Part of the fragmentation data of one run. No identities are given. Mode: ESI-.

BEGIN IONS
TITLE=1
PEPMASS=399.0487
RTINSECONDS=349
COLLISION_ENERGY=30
317.074 4
317.049 100
248.986 4
246.965 6
241.069 6
220.951 6
175.007 3
122.978 8
59.014 6
END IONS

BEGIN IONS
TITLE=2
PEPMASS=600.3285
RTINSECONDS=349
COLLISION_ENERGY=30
600.323 48
582.301 19
556.339 53
556.303 100
258.194 3
258.179 11
END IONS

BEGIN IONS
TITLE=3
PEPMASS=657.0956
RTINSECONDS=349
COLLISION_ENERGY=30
657.097 73
317.052 100
END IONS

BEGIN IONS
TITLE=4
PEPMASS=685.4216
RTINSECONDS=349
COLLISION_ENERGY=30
685.418 100
683.253 10
641.407 53
342.204 9
END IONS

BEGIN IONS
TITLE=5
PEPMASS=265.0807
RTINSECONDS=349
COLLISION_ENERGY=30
163.051 40
147.053 20
96.959 100
87.010 11
79.956 5
END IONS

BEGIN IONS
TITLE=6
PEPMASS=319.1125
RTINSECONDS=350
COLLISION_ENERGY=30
248.113 15
227.006 100
225.012 21
208.993 10
166.985 33
164.982 14
154.985 17
150.988 15
82.961 31
80.965 13
END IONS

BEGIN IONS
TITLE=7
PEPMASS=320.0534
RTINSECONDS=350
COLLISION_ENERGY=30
320.052 100
228.014 11
228.005 8
166.980 2
154.989 6
102.028 5
85.032 10
82.962 23
81.958 8
80.966 10
END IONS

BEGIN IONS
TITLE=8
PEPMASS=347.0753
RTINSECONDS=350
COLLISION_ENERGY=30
248.971 100
END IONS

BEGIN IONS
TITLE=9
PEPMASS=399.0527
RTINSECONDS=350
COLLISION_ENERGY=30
339.031 6
317.052 100
246.975 8
220.948 10
183.014 5
162.959 3
122.973 9
END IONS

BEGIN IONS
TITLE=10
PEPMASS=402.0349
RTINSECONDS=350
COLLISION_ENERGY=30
317.049 100
242.055 8
END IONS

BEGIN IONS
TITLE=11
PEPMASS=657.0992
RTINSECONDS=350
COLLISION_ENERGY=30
657.098 71
317.051 100
END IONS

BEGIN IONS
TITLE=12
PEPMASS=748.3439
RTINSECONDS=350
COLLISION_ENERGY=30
748.343 100
748.301 5
END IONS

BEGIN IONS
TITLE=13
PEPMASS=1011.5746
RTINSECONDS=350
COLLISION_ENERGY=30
1011.589 100
END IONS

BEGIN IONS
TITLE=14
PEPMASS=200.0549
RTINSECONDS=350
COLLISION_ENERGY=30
101.975 48
82.035 72
70.028 100
61.991 100
54.036 47
41.999 41
END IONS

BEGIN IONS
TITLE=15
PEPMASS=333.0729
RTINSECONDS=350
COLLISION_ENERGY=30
259.105 39
248.968 25
188.946 39
188.933 22
171.074 53
128.033 100
127.092 9
127.056 63
117.004 17
73.012 27
END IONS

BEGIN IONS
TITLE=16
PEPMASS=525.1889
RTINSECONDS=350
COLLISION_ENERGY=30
525.191 100
507.183 6
495.215 19
495.179 42
465.202 11
307.140 12
158.038 2
END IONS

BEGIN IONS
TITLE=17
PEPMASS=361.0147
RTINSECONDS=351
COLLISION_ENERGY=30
145.102 39
59.014 100
END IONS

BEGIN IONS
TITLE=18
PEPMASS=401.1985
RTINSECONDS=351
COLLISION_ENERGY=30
341.110 100
319.048 57
294.916 77
272.163 42
201.102 27
179.053 60
161.052 32
128.032 29
89.025 66
59.016 42
END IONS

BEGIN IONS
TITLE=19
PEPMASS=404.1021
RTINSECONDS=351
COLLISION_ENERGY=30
319.046 7
61.988 100
END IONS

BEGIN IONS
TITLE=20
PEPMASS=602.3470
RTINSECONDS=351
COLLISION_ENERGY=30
602.353 100
584.347 8
572.346 26
572.321 9
558.310 3
520.085 4
END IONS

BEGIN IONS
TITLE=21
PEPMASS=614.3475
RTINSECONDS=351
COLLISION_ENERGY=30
614.339 100
596.338 25
END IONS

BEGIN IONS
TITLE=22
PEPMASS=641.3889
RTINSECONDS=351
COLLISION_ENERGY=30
641.397 100
641.310 4
641.285 1
END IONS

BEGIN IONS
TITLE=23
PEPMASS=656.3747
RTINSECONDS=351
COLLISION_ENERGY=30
656.378 100
638.368 48
638.354 22
638.334 24
END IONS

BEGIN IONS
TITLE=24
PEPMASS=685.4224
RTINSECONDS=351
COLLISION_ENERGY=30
685.425 100
641.406 28
END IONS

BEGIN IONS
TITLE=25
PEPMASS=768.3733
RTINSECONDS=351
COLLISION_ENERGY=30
768.379 100
END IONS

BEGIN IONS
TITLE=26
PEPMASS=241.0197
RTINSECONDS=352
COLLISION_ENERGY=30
159.011 43
158.960 76
141.004 15
115.025 23
114.972 55
99.945 9
73.018 18
59.014 100
END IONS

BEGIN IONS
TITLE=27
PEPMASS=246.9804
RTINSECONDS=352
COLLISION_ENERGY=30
166.946 6
166.937 3
141.022 7
122.954 7
59.014 100
END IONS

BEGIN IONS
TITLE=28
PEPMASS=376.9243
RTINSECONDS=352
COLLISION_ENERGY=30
294.899 100
188.938 90
59.016 4
END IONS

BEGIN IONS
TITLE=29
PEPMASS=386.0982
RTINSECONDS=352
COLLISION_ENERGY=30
61.987 100
59.012 23
END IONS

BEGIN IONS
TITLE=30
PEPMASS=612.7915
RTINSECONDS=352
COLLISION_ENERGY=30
612.786 100
506.843 42
506.822 27
END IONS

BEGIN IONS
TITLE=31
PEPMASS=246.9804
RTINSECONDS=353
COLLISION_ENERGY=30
59.014 100
END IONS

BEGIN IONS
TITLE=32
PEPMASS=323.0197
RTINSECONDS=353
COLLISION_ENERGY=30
240.969 8
159.013 96
158.962 100
141.015 6
99.945 11
59.016 50
END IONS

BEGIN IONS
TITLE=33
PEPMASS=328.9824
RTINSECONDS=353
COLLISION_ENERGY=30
246.973 5
164.973 6
141.016 100
59.014 61
END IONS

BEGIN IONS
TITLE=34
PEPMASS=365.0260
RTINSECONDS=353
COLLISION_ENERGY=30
303.101 8
227.081 10
201.026 100
188.933 15
157.036 5
141.017 7
59.013 18
END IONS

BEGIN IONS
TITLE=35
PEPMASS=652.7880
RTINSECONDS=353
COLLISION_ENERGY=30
652.784 19
612.846 14
612.818 59
612.792 100
590.794 18
546.825 9
400.892 7
328.981 10
END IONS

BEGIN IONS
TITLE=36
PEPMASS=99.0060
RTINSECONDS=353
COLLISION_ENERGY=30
59.015 100
END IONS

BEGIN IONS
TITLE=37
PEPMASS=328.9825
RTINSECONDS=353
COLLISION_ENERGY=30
246.979 4
164.973 7
141.016 100
59.014 59
END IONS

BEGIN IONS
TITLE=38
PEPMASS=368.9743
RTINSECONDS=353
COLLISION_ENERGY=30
246.978 11
204.969 100
188.937 7
186.961 4
141.017 16
99.008 5
59.014 38
END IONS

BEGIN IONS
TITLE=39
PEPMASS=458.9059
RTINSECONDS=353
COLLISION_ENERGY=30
376.901 13
294.902 100
188.935 4
END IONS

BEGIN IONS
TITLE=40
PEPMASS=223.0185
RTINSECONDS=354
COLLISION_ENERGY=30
59.015 100
END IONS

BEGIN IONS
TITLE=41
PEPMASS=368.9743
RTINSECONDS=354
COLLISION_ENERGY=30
246.983 5
204.970 100
141.017 12
59.013 21
END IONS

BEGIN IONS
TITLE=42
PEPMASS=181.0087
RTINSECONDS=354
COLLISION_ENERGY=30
59.015 100
END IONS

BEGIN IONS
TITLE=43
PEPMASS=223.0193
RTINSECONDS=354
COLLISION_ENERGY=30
59.014 100
END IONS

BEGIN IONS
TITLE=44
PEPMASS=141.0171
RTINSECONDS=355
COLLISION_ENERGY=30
59.015 100
END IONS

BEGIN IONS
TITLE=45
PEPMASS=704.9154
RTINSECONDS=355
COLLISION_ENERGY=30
622.913 26
540.908 100
458.908 42
376.902 6
141.016 15
END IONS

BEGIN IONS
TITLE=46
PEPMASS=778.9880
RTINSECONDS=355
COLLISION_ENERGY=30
696.992 28
614.987 81
574.990 18
532.976 100
516.951 18
492.988 52
450.978 54
410.986 90
368.974 22
328.984 16
END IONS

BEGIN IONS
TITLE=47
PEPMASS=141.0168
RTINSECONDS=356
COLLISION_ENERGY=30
59.015 100
END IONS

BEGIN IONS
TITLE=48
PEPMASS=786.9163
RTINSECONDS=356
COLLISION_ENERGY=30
704.918 41
622.916 100
540.918 40
458.907 10
141.016 13
END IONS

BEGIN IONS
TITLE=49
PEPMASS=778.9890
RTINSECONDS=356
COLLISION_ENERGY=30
696.985 11
614.988 67
574.993 12
532.980 100
492.990 21
450.978 38
410.981 65
368.972 10
328.982 12
286.971 4
END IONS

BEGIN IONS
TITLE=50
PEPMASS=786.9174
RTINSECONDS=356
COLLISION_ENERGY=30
704.922 23
704.883 4
622.916 100
540.908 49
458.918 6
141.013 9
END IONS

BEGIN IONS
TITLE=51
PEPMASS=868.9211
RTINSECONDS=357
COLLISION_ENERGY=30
786.961 13
786.913 74
704.918 100
622.932 16
622.908 29
622.874 4
540.918 9
540.893 7
141.016 14
59.013 3
END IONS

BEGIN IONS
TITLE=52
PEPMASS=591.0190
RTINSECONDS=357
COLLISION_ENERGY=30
387.022 4
345.011 27
328.980 8
305.023 23
263.011 21
246.977 6
223.019 44
141.016 100
END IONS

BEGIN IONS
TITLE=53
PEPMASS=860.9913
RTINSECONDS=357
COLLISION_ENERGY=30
778.986 10
696.982 50
614.985 100
574.989 21
532.978 43
492.988 8
450.976 15
410.992 7
387.027 6
141.019 7
END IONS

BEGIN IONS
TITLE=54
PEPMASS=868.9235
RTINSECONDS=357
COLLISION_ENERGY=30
868.918 8
786.923 69
704.917 100
622.910 26
622.886 10
540.927 3
540.902 7
458.915 10
141.017 20
END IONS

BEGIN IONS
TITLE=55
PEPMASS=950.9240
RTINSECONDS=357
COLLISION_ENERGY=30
950.924 12
868.928 82
868.898 16
868.869 14
827.945 9
786.962 8
786.924 100
704.914 37
622.928 14
141.017 26
END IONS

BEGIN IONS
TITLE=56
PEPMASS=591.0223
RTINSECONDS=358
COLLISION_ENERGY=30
387.026 4
345.014 17
328.984 7
305.026 19
263.011 31
246.978 7
223.019 44
141.017 100
END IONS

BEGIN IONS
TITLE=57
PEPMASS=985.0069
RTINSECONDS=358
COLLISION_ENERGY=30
903.029 5
903.004 12
821.005 58
738.999 100
656.997 41
575.001 17
492.985 4
410.985 4
END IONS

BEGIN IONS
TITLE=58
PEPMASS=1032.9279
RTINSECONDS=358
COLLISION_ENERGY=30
1032.938 32
950.930 100
950.890 21
909.954 13
868.928 81
868.897 17
786.915 45
704.927 5
622.923 7
141.017 44
END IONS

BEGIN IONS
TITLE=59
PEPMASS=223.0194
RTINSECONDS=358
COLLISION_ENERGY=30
59.016 100
END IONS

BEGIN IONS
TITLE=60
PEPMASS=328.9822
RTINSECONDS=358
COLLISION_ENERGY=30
164.978 7
141.017 100
59.014 56
END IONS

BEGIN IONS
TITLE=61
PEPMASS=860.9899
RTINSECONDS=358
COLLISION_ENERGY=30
779.002 13
696.987 91
656.995 7
614.989 100
574.997 16
532.980 45
492.983 12
450.980 10
410.980 22
141.017 6
END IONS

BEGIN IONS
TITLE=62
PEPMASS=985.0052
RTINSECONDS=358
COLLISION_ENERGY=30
903.009 18
821.007 73
739.003 100
657.002 64
574.993 22
492.990 5
410.992 4
END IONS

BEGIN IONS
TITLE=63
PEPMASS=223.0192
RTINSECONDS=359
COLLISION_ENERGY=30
59.015 100
END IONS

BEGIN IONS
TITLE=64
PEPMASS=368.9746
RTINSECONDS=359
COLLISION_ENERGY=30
246.983 9
204.969 100
186.959 5
141.016 15
99.003 4
59.015 47
END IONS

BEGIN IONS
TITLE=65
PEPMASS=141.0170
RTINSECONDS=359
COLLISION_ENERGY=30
59.015 100
END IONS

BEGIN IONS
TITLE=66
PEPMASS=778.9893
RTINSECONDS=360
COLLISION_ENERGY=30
696.992 12
614.985 70
574.989 12
532.979 100
492.984 26
450.978 38
410.986 74
368.978 15
328.983 13
END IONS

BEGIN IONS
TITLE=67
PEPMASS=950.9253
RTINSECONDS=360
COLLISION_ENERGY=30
950.930 5
868.924 100
787.024 4
786.922 98
704.953 4
704.914 25
704.883 6
622.913 18
141.015 30
59.013 4
END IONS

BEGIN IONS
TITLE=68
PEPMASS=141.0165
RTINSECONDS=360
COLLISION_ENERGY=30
59.015 100
END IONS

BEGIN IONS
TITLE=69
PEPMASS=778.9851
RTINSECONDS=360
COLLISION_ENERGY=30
696.992 4
614.981 65
574.997 11
532.978 100
492.984 24
450.977 38
410.986 71
368.974 17
328.980 13
END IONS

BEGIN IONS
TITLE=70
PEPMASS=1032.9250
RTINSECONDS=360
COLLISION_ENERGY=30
1032.914 17
991.930 4
950.932 100
868.927 91
786.918 31
704.956 4
704.930 14
622.904 8
469.028 6
141.015 46
END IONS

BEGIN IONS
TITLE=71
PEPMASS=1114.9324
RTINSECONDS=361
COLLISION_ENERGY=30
1114.942 45
1073.958 9
1033.068 8
1032.952 69
1032.921 100
991.935 11
950.933 83
868.921 31
786.921 18
141.016 35
END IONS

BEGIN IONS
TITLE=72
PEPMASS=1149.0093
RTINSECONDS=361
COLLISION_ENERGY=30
1067.016 22
1066.956 4
985.014 78
903.011 100
900.132 3
821.002 50
738.992 17
656.988 9
574.995 8
387.021 4
END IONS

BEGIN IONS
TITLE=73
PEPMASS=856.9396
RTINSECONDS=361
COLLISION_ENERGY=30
734.941 17
713.016 5
712.981 12
712.936 15
652.956 7
630.950 6
223.025 5
141.017 100
59.015 13
END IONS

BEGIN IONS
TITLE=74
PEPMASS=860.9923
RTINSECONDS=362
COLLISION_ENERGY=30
778.999 7
696.989 87
656.974 7
614.985 100
574.994 19
532.983 58
492.986 14
450.979 14
410.990 27
368.972 7
END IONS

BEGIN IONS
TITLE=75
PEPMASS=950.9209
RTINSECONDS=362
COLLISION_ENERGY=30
950.932 16
868.932 93
786.986 6
786.924 100
786.869 7
704.919 23
622.924 8
622.901 11
540.911 12
141.016 60
END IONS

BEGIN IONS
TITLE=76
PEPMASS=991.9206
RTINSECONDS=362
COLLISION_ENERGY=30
991.933 8
950.919 6
909.935 11
908.927 7
868.954 10
827.924 18
803.946 7
305.018 7
223.017 8
141.016 100
END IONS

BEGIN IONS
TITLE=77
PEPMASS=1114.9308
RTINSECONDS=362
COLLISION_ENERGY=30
1114.940 19
1114.915 34
1073.949 11
1073.913 11
1032.959 30
1032.935 100
950.926 75
868.943 13
786.914 13
141.014 16
END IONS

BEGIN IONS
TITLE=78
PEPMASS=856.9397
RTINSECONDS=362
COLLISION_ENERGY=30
834.856 9
752.851 7
734.945 5
712.983 7
652.971 8
630.956 8
529.036 9
223.020 9
141.017 100
59.015 12
END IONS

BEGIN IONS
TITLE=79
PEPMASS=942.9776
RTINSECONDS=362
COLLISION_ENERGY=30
860.972 20
778.994 61
778.958 9
696.992 100
696.923 5
656.995 9
614.978 43
532.988 10
410.987 5
141.016 19
END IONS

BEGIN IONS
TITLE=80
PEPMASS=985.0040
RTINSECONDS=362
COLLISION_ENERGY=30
903.011 15
902.978 5
820.999 66
739.000 100
656.997 60
574.996 20
492.987 5
410.984 5
END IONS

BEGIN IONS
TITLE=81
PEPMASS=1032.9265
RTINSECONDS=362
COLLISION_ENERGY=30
1032.919 30
991.925 5
950.934 100
909.968 6
868.970 6
868.935 47
868.895 13
786.920 29
704.918 13
141.017 33
END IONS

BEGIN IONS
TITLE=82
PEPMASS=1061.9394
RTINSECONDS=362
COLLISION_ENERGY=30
1021.013 7
979.940 54
939.467 4
938.959 11
897.975 35
305.016 4
223.019 22
141.017 100
59.014 13
57.054 3
END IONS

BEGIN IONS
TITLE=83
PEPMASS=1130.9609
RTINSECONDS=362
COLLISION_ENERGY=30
1130.968 58
1048.976 100
1048.934 35
967.006 13
966.969 67
966.945 78
884.954 60
844.964 21
802.986 16
797.014 20
END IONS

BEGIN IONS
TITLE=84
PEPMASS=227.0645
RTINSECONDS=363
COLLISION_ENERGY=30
145.063 26
128.038 16
127.053 36
109.039 15
99.007 13
84.046 5
74.025 4
59.014 100
56.996 4
42.000 5
END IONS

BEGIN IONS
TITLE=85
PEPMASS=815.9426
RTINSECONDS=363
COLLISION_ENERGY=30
651.995 6
568.988 6
328.988 9
223.020 16
142.016 7
141.016 100
59.013 7
END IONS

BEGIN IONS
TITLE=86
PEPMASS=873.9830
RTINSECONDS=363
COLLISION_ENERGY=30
868.965 14
786.917 16
305.020 14
223.020 15
141.015 100
59.016 15
END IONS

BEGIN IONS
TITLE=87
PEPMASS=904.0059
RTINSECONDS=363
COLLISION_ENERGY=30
822.003 22
740.002 62
738.991 17
657.994 100
656.984 17
575.998 35
574.995 40
494.000 24
492.989 19
410.990 16
END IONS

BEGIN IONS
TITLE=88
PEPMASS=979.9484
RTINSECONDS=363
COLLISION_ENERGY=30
856.965 13
305.017 4
141.014 100
END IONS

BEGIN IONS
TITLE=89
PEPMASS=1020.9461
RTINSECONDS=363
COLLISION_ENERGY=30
938.902 38
898.918 22
305.019 13
223.027 33
141.016 100
59.013 11
END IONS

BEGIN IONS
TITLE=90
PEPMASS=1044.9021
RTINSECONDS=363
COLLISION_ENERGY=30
1003.933 22
962.987 25
962.905 16
921.890 40
901.423 16
881.035 16
717.024 19
716.983 19
141.014 100
50.985 10
END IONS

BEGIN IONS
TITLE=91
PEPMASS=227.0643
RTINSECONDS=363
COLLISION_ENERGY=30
145.063 15
128.041 5
127.053 26
109.042 12
99.005 4
84.044 4
59.015 100
56.998 8
END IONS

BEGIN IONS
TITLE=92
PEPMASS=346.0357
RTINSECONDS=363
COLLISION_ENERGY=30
142.022 100
141.016 94
99.005 6
60.017 24
59.015 100
END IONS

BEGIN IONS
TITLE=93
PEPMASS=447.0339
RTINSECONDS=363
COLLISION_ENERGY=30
400.883 4
334.905 4
302.950 5
283.029 6
201.023 100
141.019 10
59.013 7
END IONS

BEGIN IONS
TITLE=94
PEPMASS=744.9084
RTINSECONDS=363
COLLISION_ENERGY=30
662.920 26
662.892 22
638.938 14
580.908 100
562.893 16
556.959 33
540.917 16
519.015 14
516.946 17
498.906 29
END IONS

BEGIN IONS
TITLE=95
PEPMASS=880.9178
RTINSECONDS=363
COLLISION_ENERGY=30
818.930 44
736.946 10
692.962 40
634.982 48
610.937 19
553.006 50
552.965 18
223.013 17
141.016 100
END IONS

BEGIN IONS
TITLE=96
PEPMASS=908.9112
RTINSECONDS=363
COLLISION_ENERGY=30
826.916 100
802.968 29
765.016 16
744.914 64
720.950 32
683.030 16
662.900 37
638.940 19
601.009 11
598.974 13
END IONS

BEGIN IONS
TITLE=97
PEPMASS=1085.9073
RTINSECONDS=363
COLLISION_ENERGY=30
1003.907 100
142.017 13
141.016 94
END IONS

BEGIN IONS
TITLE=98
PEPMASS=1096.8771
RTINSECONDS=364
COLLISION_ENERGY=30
1052.727 9
1052.627 9
1014.880 100
993.020 9
990.943 18
974.885 9
932.872 58
870.999 19
850.870 12
141.016 20
END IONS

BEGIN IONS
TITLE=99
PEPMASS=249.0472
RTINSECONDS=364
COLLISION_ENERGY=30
167.046 27
99.007 8
59.015 100
END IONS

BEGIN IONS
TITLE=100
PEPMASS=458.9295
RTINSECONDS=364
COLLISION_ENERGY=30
376.901 12
294.904 100
END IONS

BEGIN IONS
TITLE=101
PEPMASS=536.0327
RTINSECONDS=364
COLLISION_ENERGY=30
520.891 14
458.918 16
458.892 18
434.945 31
376.911 9
372.023 9
352.950 11
289.945 8
141.016 100
59.014 13
END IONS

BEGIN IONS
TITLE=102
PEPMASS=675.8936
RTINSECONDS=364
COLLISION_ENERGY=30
141.016 100
59.014 7
END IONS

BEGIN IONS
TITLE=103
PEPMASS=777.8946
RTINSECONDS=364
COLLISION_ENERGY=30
531.956 58
141.021 100
END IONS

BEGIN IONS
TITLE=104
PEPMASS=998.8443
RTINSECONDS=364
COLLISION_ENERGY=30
998.850 52
916.873 83
916.836 100
834.825 32
752.831 60
141.018 59
END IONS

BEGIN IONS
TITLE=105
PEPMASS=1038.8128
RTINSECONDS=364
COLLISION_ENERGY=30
956.840 78
141.018 100
END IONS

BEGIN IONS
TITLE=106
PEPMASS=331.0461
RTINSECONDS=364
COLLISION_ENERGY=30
248.979 5
204.970 91
186.957 10
167.045 43
141.014 15
99.006 13
59.014 100
END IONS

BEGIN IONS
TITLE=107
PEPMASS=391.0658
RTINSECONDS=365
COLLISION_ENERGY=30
246.978 100
164.981 7
145.060 37
141.016 78
59.014 15
END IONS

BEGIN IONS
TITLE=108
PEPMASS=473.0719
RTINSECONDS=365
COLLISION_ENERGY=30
328.982 9
286.968 16
249.046 4
248.978 6
246.981 100
227.065 7
204.967 7
145.061 6
141.015 13
END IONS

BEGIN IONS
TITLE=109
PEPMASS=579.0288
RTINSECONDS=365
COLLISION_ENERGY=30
437.020 7
434.946 52
355.001 6
352.947 100
331.051 8
328.991 5
286.975 6
270.949 5
249.042 8
141.016 8
END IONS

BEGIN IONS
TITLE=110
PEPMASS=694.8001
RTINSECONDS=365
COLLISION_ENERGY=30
612.849 46
612.813 100
612.789 97
612.754 15
145.063 10
141.012 7
END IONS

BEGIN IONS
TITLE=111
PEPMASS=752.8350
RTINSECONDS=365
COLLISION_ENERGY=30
670.865 21
670.840 39
670.807 21
588.828 100
566.963 7
522.861 19
141.021 20
END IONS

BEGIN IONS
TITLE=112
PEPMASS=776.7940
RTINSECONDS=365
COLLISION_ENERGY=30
694.814 100
694.774 11
612.797 68
612.757 16
145.061 13
141.014 16
END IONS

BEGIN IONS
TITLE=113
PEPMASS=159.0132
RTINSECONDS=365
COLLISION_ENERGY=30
59.023 21
59.014 100
END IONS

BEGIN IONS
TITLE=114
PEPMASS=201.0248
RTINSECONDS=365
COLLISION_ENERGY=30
119.021 5
59.014 100
END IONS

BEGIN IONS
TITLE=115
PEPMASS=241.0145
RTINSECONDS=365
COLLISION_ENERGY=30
159.011 13
158.958 28
115.026 29
114.979 47
114.969 7
99.950 3
59.014 100
END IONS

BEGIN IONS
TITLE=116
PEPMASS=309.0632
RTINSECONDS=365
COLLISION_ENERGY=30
167.041 7
164.978 7
145.061 100
141.017 58
128.035 3
127.052 13
59.015 59
END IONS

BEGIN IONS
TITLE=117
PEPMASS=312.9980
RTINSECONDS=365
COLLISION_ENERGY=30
273.010 17
272.901 10
255.969 15
207.035 34
188.941 100
167.042 63
166.945 13
162.961 19
145.060 29
127.058 25
END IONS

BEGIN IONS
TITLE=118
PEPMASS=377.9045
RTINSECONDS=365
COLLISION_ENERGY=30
295.906 31
189.941 100
99.004 36
59.015 84
END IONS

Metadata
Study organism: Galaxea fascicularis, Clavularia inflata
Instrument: ABI Sciex 6600 TripleTOF
Material: whole coral holobiont
Treatment: heat stress (33 °C)
Method: HILIC, negative mode
Time: 72 h
Sample: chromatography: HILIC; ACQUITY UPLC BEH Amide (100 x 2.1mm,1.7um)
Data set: Lineage-Specific Thermal Tolerance Mechanisms in Stony and Soft Corals: Insights from Photophysiology and Metabolomics
